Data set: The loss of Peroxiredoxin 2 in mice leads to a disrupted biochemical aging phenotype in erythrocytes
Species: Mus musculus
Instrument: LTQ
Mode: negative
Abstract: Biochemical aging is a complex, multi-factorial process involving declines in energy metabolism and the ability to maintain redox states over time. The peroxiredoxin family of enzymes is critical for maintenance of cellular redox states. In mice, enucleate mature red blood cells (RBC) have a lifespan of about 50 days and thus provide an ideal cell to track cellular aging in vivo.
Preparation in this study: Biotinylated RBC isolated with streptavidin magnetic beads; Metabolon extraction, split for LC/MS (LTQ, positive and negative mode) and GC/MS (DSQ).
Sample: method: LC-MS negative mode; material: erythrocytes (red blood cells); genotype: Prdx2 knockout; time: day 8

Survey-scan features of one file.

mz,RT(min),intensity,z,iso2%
488.7,0.68,3.0e4,-,-
566.2,0.68,3.0e4,-,-
552.2,0.68,3.0e4,-,-
404.7,0.68,3.0e4,-,-
641.4,0.68,2.9e4,-,-
635.4,0.68,2.9e4,-,-
500.4,0.68,2.8e4,-,-
427.9,0.68,2.7e4,-,-
516.5,0.68,2.7e4,-,-
656.0,0.68,2.6e4,-,-
356.8,0.68,2.5e4,-,-
637.3,0.68,2.5e4,-,-
630.3,0.68,2.5e4,-,-
495.7,0.68,2.4e4,-,-
670.5,0.68,2.4e4,-,-
518.5,0.68,2.4e4,-,-
272.8,0.68,2.3e4,-,-
520.7,0.68,2.3e4,-,-
582.7,0.68,2.3e4,-,-
679.4,0.68,2.3e4,-,-
544.8,0.68,2.3e4,-,-
480.9,0.68,2.2e4,-,-
605.5,0.68,2.2e4,-,-
898.2,0.68,2.2e4,-,-
420.7,0.68,2.2e4,-,-
631.4,0.68,2.2e4,-,-
702.1,0.68,2.2e4,-,-
478.8,0.68,2.1e4,-,-
540.0,0.68,2.1e4,-,-
459.6,0.68,2.1e4,-,-
490.7,0.68,2.1e4,-,-
604.2,0.68,2.0e4,-,-
570.6,0.68,2.0e4,-,-
384.7,0.68,2.0e4,-,-
511.3,0.68,2.0e4,-,-
618.5,0.68,2.0e4,-,-
645.5,0.68,2.0e4,-,-
584.5,0.68,2.0e4,-,-
595.7,0.68,1.9e4,-,-
440.6,0.68,1.9e4,-,-
